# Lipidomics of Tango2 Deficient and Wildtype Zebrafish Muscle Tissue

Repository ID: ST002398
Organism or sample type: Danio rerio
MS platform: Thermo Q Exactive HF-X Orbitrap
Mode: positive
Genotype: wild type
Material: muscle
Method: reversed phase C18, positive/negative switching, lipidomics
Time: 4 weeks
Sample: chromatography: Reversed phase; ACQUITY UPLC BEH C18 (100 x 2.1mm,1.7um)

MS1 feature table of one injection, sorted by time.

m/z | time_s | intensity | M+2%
1002.904 | 978 | 6.0e6 | -
925.820 | 979 | 2.6e7 | -
941.795 | 979 | 9.6e6 | 25
976.889 | 979 | 8.5e6 | -
591.572 | 979 | 4.0e6 | -
993.826 | 979 | 3.9e6 | -
1150.996 | 979 | 2.4e6 | -
675.629 | 980 | 1.6e7 | -
977.850 | 980 | 7.5e6 | -
1024.928 | 980 | 6.1e6 | -
1028.920 | 980 | 2.5e6 | -
649.612 | 982 | 2.4e7 | 10
673.614 | 982 | 2.0e7 | -
565.558 | 982 | 4.3e6 | -
915.779 | 982 | 4.0e6 | -
998.913 | 983 | 2.0e7 | -
1050.944 | 987 | 2.3e6 | -
1007.840 | 989 | 4.3e6 | 39
1042.934 | 989 | 4.1e6 | -
965.852 | 990 | 4.0e7 | 24
981.825 | 990 | 1.7e7 | 26
1096.919 | 990 | 1.1e7 | -
991.866 | 990 | 1.0e7 | 28
715.660 | 990 | 5.7e6 | -
1002.940 | 990 | 4.6e6 | 26
943.869 | 990 | 3.8e6 | -
565.568 | 990 | 2.3e6 | -
1016.920 | 991 | 1.4e7 | 19
950.880 | 991 | 5.2e6 | -
633.582 | 993 | 3.6e7 | -
1070.904 | 993 | 8.9e6 | 43
939.836 | 994 | 4.4e7 | 24
689.643 | 994 | 2.1e7 | -
955.810 | 994 | 1.8e7 | 27
990.905 | 994 | 1.3e7 | 19
924.867 | 994 | 5.2e6 | -
1127.063 | 994 | 2.1e6 | -
1098.927 | 995 | 4.4e6 | -
607.567 | 997 | 3.8e7 | 8
913.821 | 997 | 1.6e7 | 27
